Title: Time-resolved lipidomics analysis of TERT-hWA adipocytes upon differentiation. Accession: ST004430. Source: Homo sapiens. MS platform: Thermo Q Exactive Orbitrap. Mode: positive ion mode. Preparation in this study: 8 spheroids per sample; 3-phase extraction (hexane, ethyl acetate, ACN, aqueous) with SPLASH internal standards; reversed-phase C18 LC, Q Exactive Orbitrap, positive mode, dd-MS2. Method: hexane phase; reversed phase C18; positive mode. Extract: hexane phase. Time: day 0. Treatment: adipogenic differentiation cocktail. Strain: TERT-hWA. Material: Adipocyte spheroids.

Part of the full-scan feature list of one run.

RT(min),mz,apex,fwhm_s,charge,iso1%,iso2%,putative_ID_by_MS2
21.45,952.8340,4.0e5,16,1,70,-,
21.50,902.8183,6.8e6,16,1,67,23,TG 54:3; C57H104O6 [M+NH4]+
21.50,907.7737,3.0e6,16,1,63,21,C57H104NaO6+
21.50,923.7475,7.6e5,16,1,70,28,
21.50,930.8492,3.6e5,16,1,54,25,
21.54,926.8180,4.6e5,19,1,65,-,TG 56:5; C59H104O6 [M+NH4]+
21.54,931.7738,2.5e5,19,1,58,-,
21.54,810.7551,2.4e5,43,1,56,-,
21.63,876.8027,4.7e6,21,1,62,20,TG 52:2; C55H102O6 [M+NH4]+
21.63,881.7579,2.1e6,21,1,59,19,C55H102O6 [M+Na]+
21.67,897.7319,4.9e5,19,1,65,26,
21.85,850.7872,2.6e6,19,1,60,18,
21.85,855.7425,1.2e6,19,1,54,17,
21.85,871.7163,2.6e5,19,1,63,-,
21.98,928.8339,3.3e5,21,1,54,-,TG 56:4; C59H106O6 [M+NH4]+
22.07,824.7711,6.3e5,19,1,59,17,
22.12,829.7286,2.6e5,16,1,53,-,
22.16,890.8183,4.9e5,24,1,62,23,TG 53:2; C56H104O6 [M+NH4]+
22.16,255.0590,3.7e5,101,-,-,-,
22.38,864.8028,5.2e5,19,1,58,18,TG 51:1; C54H102O6 [M+NH4]+
22.38,930.8489,2.8e5,37,1,66,28,
22.51,556.8609,4.6e5,1183,-,-,-,
22.51,692.8358,2.9e5,1122,-,-,-,
22.56,430.9145,1.5e6,1049,1,8,-,
22.56,624.8484,3.9e5,948,-,-,-,
22.56,696.6075,2.8e5,32,1,49,-,
22.60,369.3521,9.6e7,16,1,29,4,
22.60,675.6787,2.0e7,16,1,49,13,
22.60,680.6339,2.3e6,24,1,53,12,
22.60,1026.9967,1.9e6,16,1,75,31,
22.60,419.3163,8.2e5,693,-,-,-,C26H43O4+
22.60,410.8568,3.1e5,712,-,-,-,
22.60,257.2266,3.1e5,16,-,-,-,
22.60,259.2423,2.7e5,13,-,-,-,
22.60,703.7097,2.6e5,24,1,62,-,
22.60,478.8446,2.5e5,1297,-,-,-,
22.60,287.2736,2.4e5,16,-,-,-,
22.65,391.2848,1.1e7,712,1,27,3,
22.65,904.8336,3.1e6,19,1,63,20,TG 54:2; C57H106O6 [M+NH4]+
22.65,674.6725,1.4e6,16,-,-,-,
22.65,386.3785,7.9e5,16,1,28,-,
22.65,283.2635,5.0e5,1276,-,-,-,C18H35O2+
22.65,369.3208,2.6e5,16,-,-,-,
22.69,362.9267,1.7e6,953,-,-,-,
22.69,909.7892,4.9e5,27,1,57,-,
22.69,388.3428,4.2e5,701,1,21,-,
22.69,447.3476,2.9e5,701,1,40,-,
22.78,354.2856,4.8e5,717,-,-,-,
22.87,878.8183,2.5e6,19,1,61,20,TG 52:1; C55H104O6 [M+NH4]+
22.87,883.7736,7.2e5,19,1,61,22,C55H104O6 [M+Na]+
23.14,852.8030,6.4e5,19,1,59,21,
23.84,906.8517,6.2e5,18,1,60,21,TG 54:1; C57H108O6 [M+NH4]+
24.15,880.8342,3.4e5,19,1,58,19,TG 52:0; C55H106O6 [M+NH4]+
24.99,255.0591,4.2e5,592,-,-,-,
25.70,464.3744,2.5e5,597,-,-,-,
26.94,327.0784,1.3e6,826,-,-,-,
26.94,424.3640,3.6e5,1014,-,-,-,
26.99,314.1472,7.1e5,802,-,-,-,
26.99,255.1595,3.3e5,602,-,-,-,
27.03,399.2298,3.1e5,832,-,-,-,
27.08,548.5048,5.0e6,650,1,38,8,C35H66NO3+
27.12,330.0089,2.9e5,712,-,-,-,
27.21,492.4057,7.0e5,595,-,-,-,C30H54NO4+
27.21,328.0119,3.0e5,715,-,-,-,
27.21,267.1959,3.0e5,955,-,-,-,
27.25,492.4421,2.7e5,284,1,41,-,
27.30,259.1908,5.3e5,837,-,-,-,
27.30,287.2221,4.4e5,658,-,-,-,
27.34,371.3161,9.1e5,789,-,-,-,C22H43O4+
27.39,313.1438,3.4e6,821,-,-,-,
27.43,361.2226,4.7e5,725,-,-,-,Tributyl citrate; C18H32O7 [M+H]+
27.47,271.1461,4.2e5,733,-,-,-,
27.52,475.4156,2.5e5,576,-,-,-,
27.56,545.3402,4.1e5,707,-,-,-,
27.65,279.1595,7.3e6,843,-,-,-,C16H23O4+
27.65,304.2487,7.6e5,595,-,-,-,
27.65,378.2492,4.1e5,731,-,-,-,
27.65,478.3901,3.8e5,595,-,-,-,
27.65,273.1850,3.6e5,816,-,-,-,
27.65,308.2799,3.6e5,1185,-,-,-,
27.65,614.4847,2.3e5,1043,-,-,-,
27.92,369.1255,7.3e5,818,-,-,-,C21H22O4P+
27.92,277.1287,5.6e5,950,-,-,-,C12H21O7+
27.96,267.1724,3.9e5,1238,-,-,-,
27.96,289.2741,2.7e5,848,-,-,-,
28.00,280.1628,1.3e6,816,-,-,-,
28.00,331.0025,9.0e5,880,-,-,-,
28.00,251.1857,6.6e5,1201,-,-,-,C12H27O5+
28.00,251.0471,4.7e5,829,-,-,-,
28.05,329.0055,2.8e6,845,-,-,-,
28.05,284.9615,1.6e6,475,1,7,96,C6H12Cl3O4P [M+H]+
28.05,468.3904,3.5e5,1169,-,-,-,
28.27,288.9557,5.1e5,472,-,-,-,
28.27,328.0818,2.7e5,712,-,-,-,
28.27,264.2537,2.4e5,979,-,-,-,
28.45,297.2427,3.3e5,800,-,-,-,C18H33O3+
28.67,327.0085,2.8e6,896,-,-,-,
28.67,331.2028,2.5e5,674,-,-,-,
28.76,438.3797,6.0e5,1222,-,-,-,C23H52NO6+
29.81,526.4325,4.4e5,1166,-,-,-,C27H60NO8+
